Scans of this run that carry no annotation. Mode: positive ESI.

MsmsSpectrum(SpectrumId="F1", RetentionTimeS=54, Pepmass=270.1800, ms2=[(211.1277, 1000), (183.1313, 794), (98.0340, 316), (138.1057, 202), (166.1030, 175), (141.0803, 150), (270.1803, 136), (113.0833, 101), (212.1307, 98), (86.0694, 85), (110.0356, 62), (130.9782, 46), (148.9903, 36), (85.0126, 34), (184.1350, 30), (253.1507, 30), (182.1486, 29), (155.0608, 29), (70.0360, 28), (99.0367, 27), (210.1454, 24), (120.0571, 23), (129.0802, 20), (225.1523, 19), (167.1086, 18), (96.0550, 17), (112.0617, 16), (165.1185, 16)])

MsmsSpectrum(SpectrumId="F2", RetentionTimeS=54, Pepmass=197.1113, ms2=[(98.0336, 1000), (154.0531, 952), (70.0355, 491), (132.9361, 444), (98.9497, 432), (124.0889, 391), (150.9483, 368), (169.1147, 246), (197.1115, 233), (141.1167, 176), (153.0445, 172), (124.9969, 157), (195.0961, 152), (72.9097, 140), (134.0753, 97), (137.0502, 97), (72.0507, 87), (165.0151, 87), (142.9330, 82), (70.9298, 77), (116.9623, 77), (99.0354, 74), (136.9993, 68), (168.9586, 68), (125.0491, 61), (138.9936, 61), (120.0595, 51), (180.0811, 51)])

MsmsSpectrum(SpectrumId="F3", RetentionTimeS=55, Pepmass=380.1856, ms2=[(156.0567, 1000), (110.0464, 824), (197.1116, 200), (86.0685, 119), (380.1843, 99), (157.0578, 83), (129.0796, 63), (111.0495, 55), (188.0547, 54), (269.1507, 49), (136.0535, 46), (173.1095, 45), (93.0186, 43), (101.0445, 42), (166.0407, 40), (95.0337, 38), (87.0721, 38), (84.0173, 37), (211.1302, 37), (129.0421, 34), (171.0568, 33), (120.0556, 32), (155.0607, 31), (115.0640, 29), (130.0408, 24), (378.2061, 24), (70.0344, 24), (265.0645, 24)])

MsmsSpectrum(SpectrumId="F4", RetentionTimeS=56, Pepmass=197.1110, ms2=[(154.0529, 1000), (98.0342, 816), (70.0359, 587), (124.0896, 478), (150.9477, 306), (197.1108, 294), (132.9358, 291), (153.0449, 240), (169.1135, 204), (98.9499, 199), (124.9981, 173), (141.1176, 169), (195.0951, 156), (112.0039, 119), (90.9221, 82), (99.0378, 76), (130.9792, 76), (72.0525, 73), (116.9616, 69), (70.9281, 66), (136.9982, 66), (173.9649, 65), (72.9079, 62), (92.9939, 60), (100.0491, 59), (123.0688, 57), (106.9835, 55), (152.0861, 54)])

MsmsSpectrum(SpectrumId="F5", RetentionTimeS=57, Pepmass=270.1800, ms2=[(211.1277, 1000), (183.1308, 783), (98.0342, 302), (141.0803, 169), (166.1031, 120), (138.1057, 119), (270.1799, 98), (113.0828, 95), (212.1314, 78), (184.1345, 54), (253.1522, 52), (110.0357, 52), (86.0693, 49), (130.9799, 28), (165.1198, 25), (210.1445, 24), (225.1565, 24), (182.1463, 20), (127.0636, 17), (96.0535, 17), (213.1331, 17), (85.0132, 16), (70.0344, 15), (115.0630, 15), (99.0371, 15), (169.0763, 14), (155.0628, 13), (148.9924, 13)])

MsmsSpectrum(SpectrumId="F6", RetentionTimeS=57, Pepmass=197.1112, ms2=[(154.0521, 1000), (98.0343, 793), (124.0881, 511), (70.0358, 484), (98.9496, 395), (197.1108, 353), (195.0953, 291), (150.9466, 274), (169.1142, 257), (132.9359, 207), (116.9607, 197), (153.0462, 163), (124.9978, 125), (141.1183, 109), (72.0505, 94), (155.0570, 92), (99.0375, 82), (136.9999, 77), (70.9281, 71), (92.9930, 71), (137.0494, 70), (100.0477, 69), (165.0142, 65), (155.9525, 60), (151.1031, 59), (72.9084, 56), (142.9327, 55), (155.0099, 54)])

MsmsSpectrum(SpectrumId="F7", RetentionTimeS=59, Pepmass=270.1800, ms2=[(211.1276, 1000), (183.1313, 835), (98.0343, 326), (141.0808, 193), (166.1034, 187), (270.1792, 149), (138.1060, 103), (113.0828, 83), (212.1295, 63), (86.0690, 60), (184.1341, 57), (253.1533, 56), (110.0351, 48), (165.1186, 36), (130.9786, 34), (155.0619, 25), (127.0637, 24), (85.0125, 24), (70.0367, 24), (182.1477, 23), (148.9901, 21), (210.1437, 18), (109.0507, 17), (112.0609, 17), (99.0355, 16), (167.0027, 16), (120.0574, 15), (142.0835, 14)])

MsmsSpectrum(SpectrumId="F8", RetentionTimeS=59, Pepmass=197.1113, ms2=[(154.0536, 1000), (98.0336, 812), (124.0887, 533), (70.0362, 446), (150.9486, 386), (169.1136, 337), (98.9499, 308), (197.1105, 287), (132.9362, 248), (141.1166, 228), (124.9949, 216), (195.0966, 212), (116.9622, 172), (155.0580, 155), (153.0461, 145), (72.9086, 144), (106.9832, 125), (72.0518, 107), (92.9930, 107), (134.9749, 88), (112.0050, 87), (180.0837, 87), (137.0493, 85), (110.0386, 73), (138.9971, 70), (148.9980, 58), (142.9323, 55), (170.1201, 55)])

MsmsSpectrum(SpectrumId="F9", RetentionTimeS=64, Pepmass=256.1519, ms2=[(244.1505, 1000), (70.0355, 806), (127.0642, 585), (147.0916, 551), (177.0150, 390), (130.0639, 369), (197.1108, 324), (129.0802, 324), (98.9500, 292), (130.9796, 288), (183.1302, 288), (84.0535, 253), (148.9913, 245), (155.0614, 230), (155.0089, 189), (116.9625, 183), (150.9479, 145), (132.9371, 132), (155.9517, 128), (167.0033, 126), (136.0544, 123), (198.1150, 122), (226.1375, 116), (124.9964, 115), (195.0929, 114), (86.0685, 106), (136.9986, 104), (84.0168, 104)])

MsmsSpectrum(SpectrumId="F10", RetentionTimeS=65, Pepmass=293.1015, ms2=[(136.0535, 1000), (123.0213, 297), (165.0341, 271), (84.0167, 249), (147.0225, 112), (182.0643, 112), (84.0537, 85), (119.0234, 79), (137.0584, 64), (120.0585, 62), (129.0792, 60), (247.0905, 53), (70.0358, 48), (130.0389, 46), (130.9778, 44), (166.0369, 43), (219.1441, 40), (148.9901, 38), (202.0678, 35), (121.0111, 34), (112.0607, 33), (164.9677, 33), (137.0846, 31), (116.9623, 30), (134.0474, 30), (139.0661, 30), (94.0388, 28), (107.0218, 28)])

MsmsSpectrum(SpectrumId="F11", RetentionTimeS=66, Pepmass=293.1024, ms2=[(136.0537, 1000), (165.0347, 352), (84.0165, 174), (119.0244, 161), (123.0222, 125), (120.0572, 89), (147.0243, 85), (182.0633, 82), (137.0560, 77), (219.1432, 60), (202.0678, 56), (110.0452, 56), (150.9493, 55), (130.9776, 54), (107.0260, 51), (84.0538, 50), (138.0426, 36), (105.0186, 33), (231.1096, 32), (137.0824, 31), (86.0676, 30), (197.1094, 30), (91.0271, 29), (221.0898, 28), (70.0365, 27), (82.0366, 27), (129.0790, 27), (130.0431, 26)])

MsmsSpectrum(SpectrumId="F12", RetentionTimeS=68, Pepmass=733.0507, ms2=[(622.0287, 1000), (377.0090, 533), (644.0110, 428), (130.9789, 368), (148.9913, 278), (167.0040, 121), (386.0157, 116), (623.0301, 106), (602.0273, 80), (397.0209, 54), (115.0112, 53), (645.0169, 39), (640.9998, 38), (624.0410, 21), (112.9670, 20), (223.0337, 20), (677.9888, 20), (376.7007, 18), (169.0032, 18), (649.9987, 18), (603.0239, 17), (131.9814, 16), (378.0089, 16), (379.0037, 14), (98.9491, 12), (134.9726, 12), (377.2109, 12), (697.9891, 12)])

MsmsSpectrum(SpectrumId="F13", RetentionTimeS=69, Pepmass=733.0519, ms2=[(622.0279, 1000), (377.0086, 581), (644.0102, 511), (130.9794, 308), (148.9905, 296), (167.0027, 191), (623.0311, 139), (386.0135, 137), (602.0213, 106), (645.0143, 65), (640.9993, 41), (624.0322, 39), (397.0237, 36), (697.9961, 34), (679.9822, 26), (376.7122, 22), (115.0134, 18), (131.9843, 18), (603.0221, 17), (100.9663, 17), (112.9666, 16), (378.0124, 14), (641.5050, 14), (379.0102, 14), (98.9498, 13), (150.9873, 13), (677.9841, 12), (367.0011, 12)])

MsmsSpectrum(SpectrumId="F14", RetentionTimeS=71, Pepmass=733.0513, ms2=[(622.0291, 1000), (644.0103, 499), (377.0102, 484), (130.9788, 314), (148.9915, 272), (167.0025, 144), (623.0295, 123), (386.0135, 117), (602.0220, 104), (397.0239, 67), (115.0119, 56), (641.0006, 36), (645.0195, 36), (624.0296, 30), (223.0329, 27), (697.9999, 25), (376.7132, 24), (378.0085, 19), (677.9840, 18), (423.0396, 16), (112.9654, 15), (131.9821, 14), (641.5063, 14), (150.9904, 14), (377.1793, 12), (379.0097, 12), (118.9774, 11), (264.1214, 11)])

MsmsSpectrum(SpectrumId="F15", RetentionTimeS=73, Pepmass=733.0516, ms2=[(622.0286, 1000), (377.0088, 565), (644.0108, 456), (130.9787, 378), (148.9910, 226), (623.0308, 168), (167.0033, 127), (602.0214, 109), (386.0155, 99), (397.0217, 64), (641.0030, 46), (112.9665, 37), (115.0119, 36), (645.0181, 35), (624.0387, 29), (677.9904, 27), (149.9950, 24), (603.0216, 23), (223.0319, 22), (118.9770, 21), (168.0089, 18), (378.0022, 18), (697.9948, 18), (376.7163, 18), (131.9825, 16), (540.0121, 15), (98.9471, 13), (604.0255, 13)])

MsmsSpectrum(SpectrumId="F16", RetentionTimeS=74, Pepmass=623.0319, ms2=[(540.0035, 1000), (623.0317, 923), (477.9854, 399), (558.0143, 332), (393.9639, 257), (475.9893, 249), (455.9831, 216), (413.9710, 170), (415.9667, 150), (331.9444, 138), (541.0060, 107), (351.9514, 96), (289.9313, 75), (457.9786, 64), (287.9356, 54), (353.9468, 54), (269.9238, 51), (329.9478, 49), (290.9154, 48), (395.9591, 47), (291.9276, 46), (125.9686, 46), (373.9567, 45), (333.9410, 44), (478.9833, 44), (311.9369, 41), (391.9676, 40), (559.0189, 38)])

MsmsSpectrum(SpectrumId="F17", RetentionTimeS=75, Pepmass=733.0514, ms2=[(622.0285, 1000), (377.0081, 585), (644.0100, 474), (130.9792, 335), (148.9915, 258), (167.0030, 176), (623.0316, 151), (386.0137, 117), (602.0212, 96), (397.0213, 66), (645.0186, 41), (223.0330, 31), (115.0126, 31), (697.9869, 27), (640.9962, 26), (112.9666, 26), (603.0231, 24), (376.7037, 24), (624.0309, 22), (378.0095, 20), (677.9872, 20), (641.5023, 19), (149.9954, 15), (540.0006, 13), (659.9681, 13), (621.9298, 13), (387.0130, 12)])

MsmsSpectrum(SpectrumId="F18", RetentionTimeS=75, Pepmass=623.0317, ms2=[(540.0033, 1000), (623.0316, 837), (477.9853, 389), (558.0146, 326), (393.9638, 231), (475.9892, 226), (455.9828, 209), (413.9708, 148), (415.9665, 136), (331.9445, 134), (541.0067, 89), (351.9518, 88), (289.9319, 73), (457.9788, 71), (353.9468, 52), (290.9160, 45), (329.9483, 43), (373.9568, 43), (287.9353, 43), (291.9271, 43), (125.9684, 43), (269.9250, 41), (311.9377, 41), (395.9595, 41), (333.9395, 37), (478.9829, 37), (391.9688, 36), (411.9740, 33)])

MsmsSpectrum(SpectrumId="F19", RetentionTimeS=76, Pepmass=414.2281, ms2=[(244.1153, 1000), (147.0550, 897), (70.0373, 331), (130.0274, 238), (143.0961, 226), (227.0894, 192), (155.0623, 153), (245.1169, 145), (136.0387, 116), (207.0549, 88), (86.0697, 81), (115.0631, 74), (183.1314, 71), (127.0658, 69), (71.0397, 67), (189.0684, 67), (129.0808, 67), (197.1100, 66), (148.0545, 62), (148.9966, 62), (130.9784, 57), (84.0157, 54), (133.0134, 54), (169.1152, 51), (110.0458, 50), (264.1209, 50), (187.0512, 46), (199.0909, 44)])

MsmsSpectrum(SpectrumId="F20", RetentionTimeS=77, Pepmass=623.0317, ms2=[(540.0037, 1000), (623.0312, 902), (477.9849, 402), (558.0149, 358), (393.9636, 253), (475.9900, 237), (455.9828, 218), (413.9706, 159), (415.9666, 153), (331.9442, 140), (351.9513, 106), (541.0063, 104), (289.9312, 93), (457.9797, 67), (290.9160, 57), (269.9245, 55), (353.9471, 52), (373.9566, 50), (291.9282, 48), (287.9354, 46), (125.9683, 44), (329.9488, 44), (395.9588, 43), (333.9400, 42), (311.9371, 38), (478.9817, 36), (309.9405, 35), (274.9198, 34)])

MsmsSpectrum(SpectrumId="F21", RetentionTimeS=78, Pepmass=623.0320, ms2=[(540.0042, 1000), (623.0317, 800), (477.9857, 373), (558.0153, 320), (393.9638, 262), (475.9900, 247), (455.9837, 212), (413.9714, 166), (415.9667, 138), (331.9442, 126), (351.9526, 91), (541.0055, 82), (289.9312, 76), (457.9791, 67), (353.9472, 56), (287.9362, 56), (290.9163, 55), (329.9482, 51), (269.9245, 49), (291.9275, 48), (333.9397, 46), (373.9578, 43), (395.9617, 41), (478.9827, 39), (349.9562, 38), (125.9688, 38), (559.0178, 35), (274.9207, 35)])

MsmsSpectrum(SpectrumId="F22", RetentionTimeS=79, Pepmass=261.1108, ms2=[(107.0241, 1000), (98.9492, 860), (136.0536, 602), (154.0529, 375), (155.0606, 320), (116.9625, 289), (134.9744, 222), (91.0275, 214), (170.0401, 205), (119.0244, 198), (130.9790, 175), (110.0473, 174), (113.0461, 174), (120.0556, 173), (148.9902, 138), (84.0538, 113), (129.0799, 106), (70.0355, 101), (175.0657, 101), (197.1101, 98), (188.0513, 96), (98.0324, 95), (188.0873, 93), (261.1126, 87), (153.0453, 86), (147.0249, 72), (130.0410, 67), (137.0538, 64)])

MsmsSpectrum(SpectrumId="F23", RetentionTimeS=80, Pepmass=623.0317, ms2=[(540.0038, 1000), (623.0315, 875), (477.9852, 386), (558.0150, 338), (393.9642, 242), (475.9893, 231), (455.9829, 203), (415.9663, 147), (413.9703, 137), (331.9446, 123), (541.0068, 95), (351.9514, 93), (289.9326, 78), (457.9784, 67), (353.9468, 52), (373.9556, 49), (290.9168, 45), (333.9388, 44), (269.9242, 44), (395.9591, 43), (125.9685, 42), (291.9276, 42), (478.9836, 41), (287.9355, 40), (329.9484, 40)])

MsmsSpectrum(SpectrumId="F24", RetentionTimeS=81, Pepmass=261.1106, ms2=[(107.0242, 1000), (136.0536, 670), (98.9495, 475), (154.0534, 250), (116.9614, 204), (155.0613, 199), (120.0563, 187), (113.0475, 176), (188.0894, 136), (130.9790, 134), (170.0424, 125), (134.9735, 115), (147.0218, 115), (91.0285, 110), (84.0530, 105), (119.0250, 102), (70.0351, 90), (148.9905, 79), (129.0786, 69), (188.0517, 69), (130.0427, 64), (146.0386, 63), (261.1115, 59), (110.0451, 56), (118.0410, 56), (108.0255, 55), (137.0587, 51), (197.1119, 48)])

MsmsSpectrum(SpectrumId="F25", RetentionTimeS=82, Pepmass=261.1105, ms2=[(107.0240, 1000), (136.0542, 566), (154.0529, 355), (98.9491, 345), (155.0614, 335), (91.0268, 166), (116.9616, 160), (170.0417, 141), (70.0361, 138), (130.9794, 134), (120.0568, 119), (113.0470, 108), (261.1112, 105), (134.9742, 92), (110.0455, 92), (153.0450, 82), (119.0257, 69), (142.0433, 69), (130.0426, 67), (188.0879, 66), (197.1102, 63), (108.0264, 60), (156.0579, 60), (148.9900, 54), (175.0707, 48), (98.0374, 43), (84.0527, 40), (152.9867, 39)])

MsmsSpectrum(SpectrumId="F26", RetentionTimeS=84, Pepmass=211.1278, ms2=[(154.0527, 1000), (211.1273, 738), (70.0356, 638), (138.1057, 593), (98.0341, 401), (114.0669, 383), (183.1308, 220), (122.9996, 218), (86.0708, 194), (135.0004, 181), (155.1338, 133), (72.0142, 108), (104.9881, 103), (153.0440, 97), (112.0041, 83), (130.9774, 75), (127.0642, 64), (139.1105, 63), (148.9929, 59), (112.9933, 57), (155.0573, 56), (166.1020, 53), (194.1040, 50), (110.0350, 42), (116.9879, 42), (125.0486, 40)])

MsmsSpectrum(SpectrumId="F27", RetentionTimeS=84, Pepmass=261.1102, ms2=[(107.0243, 1000), (136.0532, 653), (98.9494, 473), (154.0531, 465), (113.0472, 289), (155.0597, 233), (120.0577, 174), (119.0247, 154), (170.0433, 145), (116.9625, 144), (148.9915, 130), (70.0358, 128), (261.1104, 126), (188.0898, 125), (91.0277, 99), (98.0345, 95), (130.9779, 90), (197.1121, 80), (147.0227, 77), (110.0465, 73), (146.0383, 69), (188.0517, 63), (153.0454, 61), (134.9741, 59), (233.1128, 53), (108.0259, 52), (137.0551, 52), (96.0181, 51)])

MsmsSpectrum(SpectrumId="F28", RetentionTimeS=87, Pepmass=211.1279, ms2=[(138.1054, 1000), (154.0527, 854), (211.1278, 689), (98.0341, 569), (70.0365, 520), (114.0667, 423), (183.1309, 384), (153.0474, 201), (86.0695, 162), (123.0005, 149), (112.0010, 148), (155.1352, 113), (72.0152, 98), (116.9895, 88), (127.0636, 87), (126.0554, 84), (148.9933, 82), (110.0367, 78), (135.0002, 78), (139.1085, 71), (92.9931, 71), (150.9487, 67), (155.0584, 58), (137.0487, 53), (165.1194, 51), (166.1013, 47), (197.1131, 44), (97.0505, 43)])

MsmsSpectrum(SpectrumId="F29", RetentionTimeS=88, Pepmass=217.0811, ms2=[(144.0593, 1000), (98.9498, 303), (116.9623, 137), (143.0520, 135), (150.9482, 107), (132.9363, 78), (134.9740, 51), (130.0407, 50), (92.9936, 46), (148.9902, 44), (211.1292, 43), (124.9957, 35), (130.9786, 35), (145.0626, 33), (152.9860, 32), (115.0310, 30), (103.0294, 29), (155.0394, 26), (128.0264, 25), (129.0504, 25), (121.0104, 25), (98.0342, 25), (155.0098, 23), (146.0402, 23), (132.0587, 21), (71.9227, 20), (106.9851, 20), (112.0025, 20)])

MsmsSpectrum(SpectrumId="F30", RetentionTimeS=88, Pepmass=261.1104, ms2=[(107.0240, 1000), (136.0535, 748), (154.0531, 393), (155.0604, 238), (98.9496, 160), (113.0469, 141), (119.0255, 138), (120.0572, 136), (170.0492, 111), (91.0273, 109), (98.0336, 109), (70.0360, 106), (188.0898, 73), (261.1087, 68), (116.9619, 67), (147.0235, 54), (137.0542, 54), (233.1131, 47), (110.0460, 42), (108.0291, 41), (130.9804, 40), (86.0332, 36), (153.0457, 33), (146.0389, 33), (134.9744, 29), (114.0302, 25), (127.0642, 24), (126.0570, 23)])

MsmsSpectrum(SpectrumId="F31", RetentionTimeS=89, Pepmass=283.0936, ms2=[(130.9787, 1000), (148.9911, 866), (191.0045, 408), (167.0028, 301), (209.0176, 183), (98.9493, 168), (116.9629, 153), (112.9667, 119), (110.0462, 98), (120.0563, 58), (70.0369, 39), (134.9742, 39), (84.0534, 36), (164.9664, 30), (130.0401, 26), (118.9799, 24), (86.0714, 24), (223.0327, 24), (131.9841, 23), (124.0912, 22), (193.0396, 22), (192.0135, 22), (136.0596, 21)])

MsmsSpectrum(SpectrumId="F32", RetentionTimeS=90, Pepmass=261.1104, ms2=[(107.0242, 1000), (136.0536, 799), (154.0529, 396), (155.0610, 232), (113.0464, 149), (98.0340, 146), (119.0251, 141), (98.9498, 139), (70.0360, 137), (120.0576, 111), (170.0488, 102), (261.1107, 102), (91.0278, 92), (188.0884, 70), (153.0452, 59), (137.0544, 58), (116.9625, 52), (108.0270, 49), (147.0239, 45), (134.9740, 41), (233.1130, 38), (130.9806, 31), (146.0387, 28), (170.0758, 27), (114.0313, 26), (110.0455, 25), (156.0617, 24), (96.0188, 24)])

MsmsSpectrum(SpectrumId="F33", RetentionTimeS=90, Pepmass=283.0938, ms2=[(130.9791, 1000), (148.9906, 929), (167.0030, 465), (191.0044, 337), (98.9495, 298), (209.0155, 241), (112.9674, 103), (70.0364, 101), (116.9622, 78), (120.0565, 63), (183.1311, 59), (156.0582, 57), (110.0462, 55), (130.0432, 51), (100.9658, 40), (192.0113, 39), (149.9954, 38), (136.0525, 36), (134.9729, 34), (130.9559, 32), (170.0391, 29), (112.0618, 28), (84.0535, 27), (277.1199, 27), (85.0564, 26)])

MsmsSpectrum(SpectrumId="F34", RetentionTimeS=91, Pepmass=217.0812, ms2=[(144.0599, 1000), (98.9496, 549), (116.9621, 294), (132.9349, 129), (134.9750, 111), (150.9467, 96), (143.0522, 76), (142.9316, 61), (130.0423, 60), (187.1082, 57), (145.0633, 51), (112.0021, 50), (148.9914, 50), (152.9873, 42), (211.1274, 37), (107.0250, 32), (124.9943, 31), (72.9078, 29), (155.9546, 28), (114.9217, 27), (155.0433, 27), (130.9786, 25), (119.0544, 24), (167.0032, 24), (129.0440, 23), (147.0024, 23), (146.0729, 23), (74.9803, 22)])

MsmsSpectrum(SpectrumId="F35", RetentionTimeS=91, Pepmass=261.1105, ms2=[(107.0242, 1000), (136.0536, 647), (154.0532, 370), (155.0609, 197), (98.9496, 168), (119.0253, 145), (98.0342, 134), (113.0465, 126), (91.0272, 125), (120.0574, 111), (170.0487, 101), (70.0358, 96), (261.1089, 91), (188.0890, 79), (116.9615, 64), (108.0274, 61), (153.0453, 57), (147.0230, 56), (137.0555, 46), (233.1138, 46), (110.0463, 32), (114.0320, 28), (86.0334, 27), (134.9749, 25), (96.0184, 23), (156.0582, 21), (170.0768, 20), (146.0384, 20)])

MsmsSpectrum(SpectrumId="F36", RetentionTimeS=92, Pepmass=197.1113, ms2=[(154.0527, 1000), (70.0357, 527), (124.0890, 359), (169.1127, 343), (197.1106, 342), (98.0331, 276), (98.9487, 231), (153.0451, 218), (150.9475, 160), (132.9361, 145), (72.0517, 137), (100.0492, 135), (124.9955, 130), (116.9607, 117), (141.1163, 112), (107.0265, 95), (165.0146, 80), (152.0856, 71), (137.0482, 68), (155.9537, 67), (155.0591, 61), (136.9984, 60), (180.0827, 60), (72.9081, 58), (112.0023, 54), (142.9325, 52), (71.0407, 38), (118.9845, 37)])

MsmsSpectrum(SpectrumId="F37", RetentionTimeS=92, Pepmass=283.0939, ms2=[(130.9787, 1000), (148.9911, 708), (167.0028, 398), (191.0049, 386), (209.0161, 213), (98.9500, 160), (112.9666, 111), (116.9616, 89), (84.0537, 81), (110.0466, 70), (70.0357, 60), (118.9775, 60), (120.0578, 57), (102.9418, 51), (150.9896, 45), (91.0294, 44), (100.9677, 39), (86.9483, 37), (136.0512, 35), (130.0428, 34), (82.9516, 29), (107.0231, 29), (158.9563, 28), (86.0725, 26)])

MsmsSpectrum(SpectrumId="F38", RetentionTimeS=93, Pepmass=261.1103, ms2=[(107.0244, 1000), (136.0538, 692), (154.0530, 434), (155.0605, 235), (113.0466, 164), (98.9492, 161), (119.0254, 129), (98.0340, 129), (120.0566, 128), (170.0477, 126), (91.0277, 93), (70.0356, 92), (188.0894, 88), (147.0233, 82), (261.1103, 81), (137.0562, 66), (116.9617, 64), (153.0458, 56), (108.0273, 51), (233.1131, 39), (114.0302, 34), (148.9906, 31), (86.0332, 30), (103.0286, 29), (130.9775, 26), (134.9720, 25), (110.0470, 22), (121.0415, 21)])

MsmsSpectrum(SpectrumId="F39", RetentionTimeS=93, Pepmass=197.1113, ms2=[(154.0531, 1000), (70.0358, 500), (124.0889, 465), (197.1117, 333), (169.1145, 272), (98.0341, 190), (153.0464, 190), (100.0491, 154), (98.9489, 151), (132.9369, 141), (150.9474, 120), (72.0522, 106), (141.1180, 105), (116.9622, 103), (180.0834, 67), (107.0233, 66), (155.0577, 60), (124.9976, 58), (125.0475, 51), (137.0500, 49), (120.9832, 46), (152.0867, 45), (112.0028, 44), (168.9618, 44), (119.0263, 36), (71.0402, 35), (138.9955, 33), (72.9088, 32)])

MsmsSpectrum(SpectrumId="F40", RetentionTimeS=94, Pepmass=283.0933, ms2=[(130.9789, 1000), (148.9909, 754), (167.0036, 416), (191.0046, 367), (209.0164, 224), (98.9490, 137), (110.0451, 101), (100.9657, 98), (112.9668, 86), (116.9626, 59), (130.0422, 55), (118.9772, 48), (82.9525, 47), (131.9815, 44), (86.9479, 40), (192.0075, 40), (149.9950, 37), (210.0245, 35), (168.0068, 34), (70.0364, 32), (232.1268, 31), (170.0469, 28), (161.0203, 26), (185.0143, 26), (197.1172, 26), (210.9795, 24), (121.0089, 23), (136.9931, 23)])

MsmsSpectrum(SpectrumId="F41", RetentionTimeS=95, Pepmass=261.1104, ms2=[(107.0242, 1000), (136.0536, 729), (154.0528, 433), (155.0603, 226), (170.0493, 181), (113.0465, 147), (98.9500, 140), (98.0340, 139), (120.0574, 130), (70.0359, 126), (119.0258, 125), (91.0273, 109), (147.0234, 74), (261.1108, 69), (116.9622, 67), (188.0902, 62), (137.0560, 59), (153.0452, 57), (108.0296, 41), (233.1142, 38), (130.9787, 36), (114.0306, 36), (156.0622, 31), (134.9744, 30), (86.0324, 28), (110.0449, 27), (103.0292, 25), (96.0186, 24)])

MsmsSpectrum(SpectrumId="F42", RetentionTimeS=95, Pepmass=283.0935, ms2=[(130.9786, 1000), (148.9911, 809), (167.0034, 371), (191.0052, 363), (98.9487, 236), (209.0177, 219), (112.9661, 86), (100.9660, 70), (118.9784, 69), (110.0464, 66), (134.9744, 62), (116.9612, 42), (70.0351, 39), (192.0085, 39), (150.9973, 32), (113.0458, 29), (136.0554, 27), (122.0492, 26), (149.9987, 25), (120.0549, 25), (112.0632, 23), (83.0324, 23), (235.0600, 23)])

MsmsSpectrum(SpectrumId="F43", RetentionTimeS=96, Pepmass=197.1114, ms2=[(154.0533, 1000), (70.0360, 481), (124.0886, 445), (197.1108, 330), (169.1138, 297), (98.0336, 267), (153.0463, 185), (72.0519, 174), (141.1161, 128), (100.0503, 109), (132.9362, 95), (98.9509, 81), (137.0486, 78), (155.0569, 72), (180.0831, 68), (150.9487, 65), (107.0250, 61), (116.9617, 49), (126.0564, 45), (124.9969, 42), (152.0863, 42), (112.0026, 42), (125.0477, 41), (170.1192, 32), (136.9961, 23), (106.9827, 21), (71.0388, 20), (142.9325, 19)])

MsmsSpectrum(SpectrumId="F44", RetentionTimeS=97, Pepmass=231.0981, ms2=[(158.0763, 1000), (143.0514, 515), (168.0614, 319), (130.0424, 236), (144.0578, 143), (156.0605, 110), (154.0447, 106), (157.0671, 104), (146.0397, 90), (167.0538, 78), (159.0802, 77), (123.0005, 70), (124.9947, 64), (118.0417, 62), (169.0659, 50), (135.0004, 44), (212.0215, 44), (158.0066, 41), (188.0506, 38), (214.0701, 35), (116.9918, 34), (104.9872, 33), (117.0341, 32), (129.0468, 31), (155.0498, 31), (209.0436, 29), (130.9791, 29), (136.9953, 24)])

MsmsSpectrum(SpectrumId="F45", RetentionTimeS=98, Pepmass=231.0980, ms2=[(158.0760, 1000), (168.0609, 446), (143.0513, 433), (130.0430, 217), (146.0389, 146), (154.0445, 137), (156.0593, 125), (144.0577, 121), (157.0670, 92), (159.0790, 87), (122.9999, 74), (118.0415, 61), (124.9951, 61), (135.0009, 54), (142.0461, 48), (169.0665, 45), (167.0532, 41), (212.0254, 39), (158.0071, 38), (129.0481, 37), (214.0696, 34), (188.0528, 32), (196.0593, 28), (116.9904, 23), (117.0340, 23), (115.0310, 23), (145.0614, 22), (170.0423, 21)])

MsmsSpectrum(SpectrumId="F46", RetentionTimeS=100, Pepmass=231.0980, ms2=[(158.0761, 1000), (143.0515, 708), (168.0609, 417), (130.0424, 334), (144.0576, 174), (154.0438, 162), (157.0679, 144), (156.0592, 138), (146.0391, 99), (167.0514, 85), (124.9962, 79), (118.0401, 70), (123.0013, 66), (159.0792, 61), (135.0014, 59), (212.0245, 57), (196.0580, 53), (117.0337, 51), (155.0490, 47), (169.0694, 44), (104.9874, 44), (106.9841, 38), (136.9977, 35), (131.0478, 34), (158.0067, 33), (141.0473, 32), (149.0181, 32), (188.0527, 31)])

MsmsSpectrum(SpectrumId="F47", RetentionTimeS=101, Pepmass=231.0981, ms2=[(158.0759, 1000), (143.0515, 643), (168.0614, 389), (130.0423, 238), (154.0448, 116), (144.0578, 108), (156.0609, 103), (146.0390, 103), (167.0523, 84), (135.0002, 77), (157.0679, 72), (118.0416, 62), (159.0802, 61), (169.0663, 57), (124.9958, 52), (212.0202, 51), (122.9994, 46), (142.0427, 33), (155.0527, 32), (117.0345, 30), (196.0600, 30), (130.9785, 28), (116.9892, 28), (214.0678, 26), (181.0772, 24), (188.0520, 23), (108.0203, 23), (158.0062, 23)])

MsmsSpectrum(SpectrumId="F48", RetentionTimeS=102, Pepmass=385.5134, ms2=[(191.0044, 1000), (130.9784, 672), (148.9914, 490), (167.0033, 342), (209.0173, 334), (229.1401, 219), (192.0081, 103), (86.0678, 89), (130.0438, 85), (70.0364, 84), (129.0787, 74), (110.0500, 69), (291.1090, 66), (120.0571, 64), (261.1084, 64), (143.0960, 57), (341.0961, 57), (131.0598, 55), (196.0463, 51), (141.0824, 49), (337.0693, 48), (101.0459, 47)])

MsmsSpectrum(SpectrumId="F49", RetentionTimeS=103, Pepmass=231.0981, ms2=[(158.0761, 1000), (143.0512, 569), (168.0608, 315), (130.0424, 215), (156.0602, 137), (157.0668, 134), (146.0386, 126), (154.0442, 107), (144.0579, 98), (159.0797, 87), (118.0402, 79), (167.0528, 77), (124.9959, 67), (135.0007, 63), (122.9993, 61), (169.0674, 48), (155.0480, 43), (188.0529, 40), (212.0235, 30), (106.9852, 23), (91.0271, 21), (172.0536, 21), (136.9973, 21), (158.0067, 21), (125.0471, 20), (132.0594, 20), (130.9792, 20), (142.0442, 19)])

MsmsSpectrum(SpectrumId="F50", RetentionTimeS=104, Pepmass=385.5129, ms2=[(191.0054, 1000), (130.9786, 822), (209.0177, 574), (148.9904, 426), (167.0032, 326), (229.1382, 220), (84.0534, 101), (120.0559, 92), (185.0147, 77), (205.0526, 73), (86.0699, 71), (116.9602, 70), (112.9672, 65), (205.0812, 65), (156.0575, 64), (211.1240, 64), (155.0641, 62), (129.0786, 61), (96.0545, 60), (331.1133, 60), (261.1121, 59), (70.0377, 57), (192.0063, 54), (277.1059, 54), (128.0663, 54)])

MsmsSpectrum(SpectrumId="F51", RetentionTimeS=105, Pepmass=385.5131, ms2=[(191.0052, 1000), (130.9790, 636), (148.9912, 625), (209.0154, 601), (167.0033, 318), (70.0368, 124), (192.0124, 82), (120.0554, 81), (261.1115, 78), (100.9642, 78), (86.0731, 72), (229.1435, 70), (210.0218, 69), (211.1252, 64), (134.9727, 61), (171.0544, 61), (159.0548, 57), (129.0765, 56), (107.0241, 52), (130.0679, 52), (133.0125, 51), (199.0504, 51)])

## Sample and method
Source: Staphylococcus sp.
Mass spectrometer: impact HD
Preparation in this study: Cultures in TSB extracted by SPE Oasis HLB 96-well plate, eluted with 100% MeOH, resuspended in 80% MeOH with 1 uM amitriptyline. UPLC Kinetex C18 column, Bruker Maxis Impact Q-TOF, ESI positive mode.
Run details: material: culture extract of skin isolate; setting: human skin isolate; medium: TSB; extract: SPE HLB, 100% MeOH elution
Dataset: Human Skin Microbiome Isolates
